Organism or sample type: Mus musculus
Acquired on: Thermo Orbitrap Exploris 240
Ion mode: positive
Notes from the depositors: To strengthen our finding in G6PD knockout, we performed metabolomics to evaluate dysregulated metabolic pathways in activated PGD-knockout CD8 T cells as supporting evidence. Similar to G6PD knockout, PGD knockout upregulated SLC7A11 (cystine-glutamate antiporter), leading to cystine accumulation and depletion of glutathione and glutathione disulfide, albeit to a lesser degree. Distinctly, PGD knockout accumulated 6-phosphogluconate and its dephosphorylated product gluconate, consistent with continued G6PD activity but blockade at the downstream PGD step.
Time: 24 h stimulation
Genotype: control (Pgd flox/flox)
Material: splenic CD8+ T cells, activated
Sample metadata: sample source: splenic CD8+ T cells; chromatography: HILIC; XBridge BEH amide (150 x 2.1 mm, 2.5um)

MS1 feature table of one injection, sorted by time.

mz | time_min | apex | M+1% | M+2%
358.332 | 2.37 | 1.3e5 | - | -
344.316 | 2.37 | 1.3e5 | - | -
713.423 | 2.37 | 1.2e5 | - | -
448.291 | 2.37 | 1.1e5 | - | -
412.379 | 2.37 | 1.1e5 | - | -
457.287 | 2.37 | 1.1e5 | - | -
502.342 | 2.37 | 1.0e5 | - | -
409.180 | 2.37 | 9.9e4 | - | -
662.574 | 2.37 | 7.3e4 | - | -
400.343 | 2.37 | 6.4e4 | - | -
506.455 | 2.39 | 5.8e5 | 28 | -
285.242 | 2.39 | 3.3e5 | - | -
311.295 | 2.39 | 3.2e5 | - | -
484.255 | 2.39 | 3.1e5 | - | -
297.279 | 2.39 | 3.1e5 | - | -
385.416 | 2.39 | 3.0e5 | - | -
446.400 | 2.39 | 2.9e5 | - | -
368.353 | 2.39 | 2.5e5 | - | -
423.381 | 2.39 | 2.3e5 | - | -
371.400 | 2.39 | 1.8e5 | - | -
414.228 | 2.39 | 1.7e5 | - | -
323.292 | 2.39 | 1.7e5 | - | -
304.300 | 2.39 | 1.5e5 | - | -
356.316 | 2.39 | 1.4e5 | - | -
360.326 | 2.39 | 1.3e5 | - | -
280.263 | 2.39 | 1.3e5 | - | -
290.284 | 2.39 | 1.2e5 | - | -
521.119 | 2.39 | 1.1e5 | - | -
361.223 | 2.39 | 1.1e5 | - | -
512.286 | 2.39 | 1.1e5 | - | -
364.357 | 2.39 | 9.7e4 | - | -
303.232 | 2.39 | 9.3e4 | - | -
321.207 | 2.39 | 8.9e4 | - | -
318.316 | 2.39 | 8.9e4 | - | -
339.290 | 2.39 | 8.5e4 | - | -
406.390 | 2.39 | 7.7e4 | - | -
468.442 | 2.39 | 7.3e4 | - | -
274.217 | 2.40 | 5.6e5 | - | -
262.253 | 2.40 | 3.3e5 | - | -
205.086 | 2.40 | 3.2e5 | - | -
